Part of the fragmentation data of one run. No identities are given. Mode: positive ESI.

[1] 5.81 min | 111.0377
88.024;76
97.029;100
97.993;43
98.018;42
99.016;63

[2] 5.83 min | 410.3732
182.189;32
197.223;37
221.232;32
248.998;39
255.112;32
266.247;35
267.088;35
271.968;53
276.227;38
294.949;56
295.226;32
297.298;42
301.179;50
313.204;58
317.210;31
323.237;47
328.988;30
331.300;39
336.273;35
352.219;34
357.075;47
372.253;33
376.268;39
376.322;36
383.967;38
388.205;32
393.344;52
410.374;100

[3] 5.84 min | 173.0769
113.939;31
114.091;100
125.993;56
137.923;34
150.010;42
155.071;38
156.043;40
173.077;89

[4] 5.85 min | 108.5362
85.956;3
88.520;25
97.511;47
98.012;34
98.512;100

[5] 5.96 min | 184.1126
96.974;4
97.963;33
98.961;36
100.967;44
105.039;38
106.062;51
113.962;38
116.970;42
116.992;25
117.983;56
124.043;53
125.986;30
127.980;44
137.888;4
141.962;31
142.047;33
142.965;39
143.954;29
144.004;48
153.060;47
156.134;60
158.057;51
159.971;50
162.008;44
168.089;10
172.098;11
184.112;100

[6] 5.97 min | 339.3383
107.962;61
109.097;26
134.994;38
146.128;4
173.098;21
197.041;4
201.027;35
202.012;19
214.200;27
226.099;49
227.114;38
237.109;44
261.902;52
268.995;13
271.928;38
293.128;38
294.929;45
304.067;4
306.039;33
316.060;39
320.337;25
337.196;24
337.320;37
339.336;100

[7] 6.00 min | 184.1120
84.956;27
97.967;33
99.088;34
101.071;38
101.944;16
102.060;8
115.977;14
118.985;3
123.113;23
126.055;26
128.983;25
143.960;28
144.011;29
156.137;20
159.967;27
159.989;27
162.008;12
162.976;19
168.086;19
168.907;3
169.085;36
174.049;9
179.979;23
184.112;100

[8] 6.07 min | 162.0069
77.021;3
84.959;15
117.978;35
162.005;100

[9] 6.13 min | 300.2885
96.919;33
97.099;26
125.059;25
125.130;22
135.131;35
141.124;11
155.091;24
161.022;14
162.991;30
191.018;14
198.053;21
223.054;15
223.116;34
240.229;22
241.105;25
247.242;29
257.244;22
258.256;19
265.284;20
267.065;3
282.280;100
283.181;35
283.279;22
285.701;21
298.304;16

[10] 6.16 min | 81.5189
79.016;100

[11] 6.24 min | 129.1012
88.072;41
111.083;55
118.033;53
119.031;36
129.101;100

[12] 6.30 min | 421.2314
107.965;71
127.154;85
129.051;47
146.981;45
147.001;65
158.960;47
203.045;47
225.162;56
245.130;42
307.969;57
327.116;49
330.111;70
331.011;63
334.784;49
348.333;43
349.324;67
352.320;61
362.226;45
363.328;46
375.117;47
376.319;43
379.132;48
379.934;66
385.921;61
386.179;43
402.907;52
419.264;51
421.237;100

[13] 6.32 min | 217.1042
88.049;32
99.114;28
109.093;24
114.975;25
125.988;32
128.068;28
129.103;3
136.087;24
155.109;27
176.098;29
187.079;7
199.163;25
203.144;19
212.786;3
215.016;31
217.104;100

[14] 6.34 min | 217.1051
80.949;26
83.111;2
97.872;13
103.055;21
116.007;18
141.051;28
154.942;16
174.120;23
176.080;16
186.023;23
193.115;29
194.008;39
211.017;20
217.105;100

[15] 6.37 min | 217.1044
97.992;18
133.091;25
133.924;19
133.968;25
140.996;26
169.183;2
174.106;31
186.098;15
193.134;20
198.097;21
217.106;100

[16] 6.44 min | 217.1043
77.917;3
94.109;3
135.096;19
158.156;19
163.031;18
169.984;20
177.881;37
181.018;11
181.152;29
217.107;100

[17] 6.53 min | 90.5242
79.014;54
81.522;70
88.006;51
88.023;100
88.521;47
90.524;44

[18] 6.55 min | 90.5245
79.025;47
79.039;21
79.994;13
81.973;30
88.019;100

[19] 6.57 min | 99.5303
79.019;44
88.024;100
97.028;58

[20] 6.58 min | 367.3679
87.050;34
109.098;38
113.128;42
132.049;51
143.122;26
161.088;32
172.098;22
174.133;31
183.087;37
183.154;42
196.186;25
197.231;33
221.149;41
228.984;22
254.104;39
258.924;36
279.162;35
290.171;24
307.314;37
309.192;32
326.096;33
333.210;49
337.320;38
345.191;29
348.301;24
350.342;70
365.183;22
367.366;100

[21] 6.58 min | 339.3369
75.972;58
75.990;12
127.145;47
152.043;33
164.928;20
200.022;32
200.115;24
217.158;21
226.099;28
226.931;11
237.753;4
251.089;34
278.943;29
294.304;29
299.154;23
316.329;4
321.310;33
322.314;40
323.319;31
333.879;42
337.058;17
339.333;100

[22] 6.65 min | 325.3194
98.065;42
110.065;43
111.112;41
157.115;49
195.136;46
240.031;45
247.234;37
257.106;47
265.247;45
267.207;23
268.114;38
269.206;53
281.081;28
281.304;36
283.258;28
284.169;47
287.204;46
291.244;18
303.289;34
308.215;45
323.167;50
323.253;39
323.310;54
325.316;100

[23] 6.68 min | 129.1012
84.040;11
100.077;31
106.033;19
112.032;4
129.101;100

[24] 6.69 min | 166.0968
82.022;10
84.957;15
96.061;21
97.994;25
123.084;10
124.087;81
124.107;13
125.006;2
125.070;15
125.091;12
125.119;4
125.838;8
125.983;19
131.077;12
132.857;8
142.979;12
144.010;17
150.066;19
166.096;100

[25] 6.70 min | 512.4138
99.119;59
107.964;55
140.042;52
172.951;54
174.062;36
194.931;53
222.941;46
245.007;32
276.153;56
283.172;40
287.130;35
288.935;44
327.203;100
328.209;46
343.205;53
353.338;40
357.224;48
367.145;64
369.881;40
373.073;29
399.170;68
427.283;34
436.858;31
467.350;48
469.355;52
469.390;46
470.881;41
493.415;42

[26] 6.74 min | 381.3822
77.929;3
181.080;25
186.126;37
242.921;28
254.094;37
267.065;28
274.110;18
283.980;22
287.266;16
299.201;31
304.257;20
314.951;22
328.693;47
330.928;22
338.204;12
338.349;29
340.967;22
345.231;35
355.008;38
357.917;17
359.332;21
362.660;24
363.309;31
365.319;19
366.761;20
379.182;21
379.341;35
381.388;100

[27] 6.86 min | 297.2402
80.945;36
105.069;30
107.082;33
113.134;42
122.109;10
125.128;33
135.922;4
185.110;34
194.998;30
243.147;19
258.969;33
263.239;42
280.286;47
281.259;40
295.311;28
297.238;100

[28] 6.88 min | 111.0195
79.018;35
87.004;15
97.013;79
97.032;61
106.013;68
108.960;32
109.023;100

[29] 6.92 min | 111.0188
88.001;78
88.019;57
97.008;100
97.030;73
98.006;81
100.014;74
100.035;58
102.034;95
111.016;71

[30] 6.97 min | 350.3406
82.946;24
90.982;21
109.096;19
147.119;19
151.115;31
159.113;17
170.986;24
181.069;21
195.993;22
224.208;27
230.132;18
232.151;18
233.058;22
254.934;19
259.206;24
266.993;30
291.001;20
295.133;19
302.139;16
304.266;17
307.955;15
311.906;18
321.081;15
328.174;21
334.278;23
348.152;15
348.326;23
350.341;100

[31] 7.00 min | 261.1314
81.882;2
111.993;2
113.132;16
178.994;20
225.795;2
242.110;19
245.968;8
261.129;100

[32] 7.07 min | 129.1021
84.077;16
88.079;36
112.058;17
129.100;100

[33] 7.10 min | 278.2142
120.866;5
149.026;51
150.057;57
162.867;5
173.957;45
179.172;53
205.095;21
213.988;39
219.052;32
219.175;100
220.936;36
235.102;45
237.118;36
240.245;5
254.167;60

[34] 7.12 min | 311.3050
93.937;6
128.099;6
167.924;69
178.133;38
196.210;35
202.796;6
230.144;76
250.122;40
251.136;42
254.138;100
272.896;42
276.190;29
293.258;46
309.128;13
309.289;85
311.309;52

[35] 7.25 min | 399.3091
80.945;18
171.059;21
181.029;16
221.220;15
234.944;6
255.309;2
269.064;13
271.932;19
283.176;17
286.896;7
297.866;21
299.174;25
300.014;14
325.321;21
326.901;14
358.151;10
377.817;14
380.352;16
383.324;8
397.343;17
399.311;100

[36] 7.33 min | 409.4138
87.039;25
107.968;28
123.115;25
141.098;37
147.114;22
154.060;24
177.110;28
238.215;21
256.826;21
263.257;24
268.307;22
268.979;27
272.942;23
291.235;26
297.206;27
333.315;25
336.316;31
339.346;22
350.346;50
363.281;21
367.375;25
374.223;26
375.246;28
376.320;37
376.401;29
392.313;27
407.271;30
409.417;100

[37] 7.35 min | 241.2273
99.117;62
100.121;60
127.151;38
172.096;100
175.966;5
190.910;5
198.226;62
201.140;52
241.227;72

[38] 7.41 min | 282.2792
83.084;36
95.091;64
101.095;93
111.116;44
114.088;60
134.093;93
149.133;60
153.131;100
167.044;58
167.088;54
167.142;58
210.060;78
223.149;50
223.227;72
226.213;54
240.979;72
241.038;60
248.243;83
265.253;51
266.105;74
266.254;71
267.137;67

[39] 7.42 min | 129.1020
100.076;58
129.102;100

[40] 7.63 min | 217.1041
80.947;19
133.929;15
141.081;25
143.867;6
165.982;26
204.762;3
217.107;100

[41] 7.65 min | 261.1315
137.074;19
137.130;3
147.049;19
153.868;2
188.075;16
246.139;4
259.116;25
261.131;100

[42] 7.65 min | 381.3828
89.060;14
98.981;31
116.049;22
128.106;24
135.114;28
163.072;24
223.063;30
225.884;26
246.067;27
253.872;12
268.887;15
287.872;36
287.943;30
291.137;12
306.919;19
321.308;28
323.304;25
325.094;26
336.349;22
337.312;26
338.336;31
339.185;26
341.334;14
359.833;22
363.338;35
364.316;16
379.362;34
381.382;100

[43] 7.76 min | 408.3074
135.024;23
136.071;28
137.079;23
156.134;27
177.107;26
178.120;27
181.056;19
197.234;31
207.156;27
220.170;24
221.174;47
222.172;19
222.190;60
230.023;26
236.124;22
250.178;100
251.184;24
251.271;22
252.284;20
289.085;23
338.336;20
348.328;20
350.339;23
362.350;26
365.338;30
376.318;25
406.201;43
406.333;39

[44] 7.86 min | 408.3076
81.018;15
93.889;15
96.991;15
108.055;15
109.050;13
122.055;15
133.086;15
137.084;13
150.088;15
180.091;16
184.180;13
192.138;16
206.154;13
219.208;15
221.176;100
222.173;16
250.179;48
251.187;26
266.172;40
278.246;18
290.215;13
308.255;13
338.348;13
360.326;13
362.302;13
362.338;15
363.672;13
406.325;87

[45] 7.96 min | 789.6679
98.918;11
184.885;11
211.254;11
221.182;11
222.888;7
243.880;7
331.167;9
349.334;10
360.325;37
361.318;8
362.351;11
375.918;9
391.964;9
406.206;9
406.331;100
407.333;24
459.925;9
481.303;19
512.176;8
530.094;8
537.148;8
565.142;9
596.936;10
665.268;8
702.623;10
711.939;8
773.201;9
787.748;9

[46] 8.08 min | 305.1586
113.060;62
184.124;32
217.199;32
248.177;45
262.881;29
305.156;100

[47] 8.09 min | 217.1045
159.050;30
174.952;35
183.103;28
199.182;21
217.104;100

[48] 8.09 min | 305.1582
77.051;4
165.099;31
169.047;41
213.087;42
223.111;21
242.841;41
246.070;42
249.143;69
256.155;4
258.132;32
261.156;58
270.936;4
285.822;26
287.033;30
303.113;39
303.147;37
303.201;26
305.156;100

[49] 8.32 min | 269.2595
99.048;29
124.046;36
132.988;41
142.056;21
153.036;36
186.114;34
187.194;25
226.267;29
227.891;11
228.023;32
235.176;46
240.129;51
243.052;3
252.114;13
254.145;19
269.259;100

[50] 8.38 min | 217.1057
157.068;26
158.159;28
161.093;39
171.955;36
217.106;100

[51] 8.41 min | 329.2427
96.091;43
100.120;63
123.115;53
207.171;53
228.161;69
234.125;40
235.899;37
237.116;58
244.197;37
247.248;65
256.060;67
265.249;49
270.204;47
282.267;51
282.292;79
283.277;44
285.121;39
286.182;35
286.279;100
287.280;60
292.170;48
293.173;40
293.211;36
295.226;56
304.295;61
310.277;39
327.253;46
329.245;89

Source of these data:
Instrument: maXis
Run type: blank
Method: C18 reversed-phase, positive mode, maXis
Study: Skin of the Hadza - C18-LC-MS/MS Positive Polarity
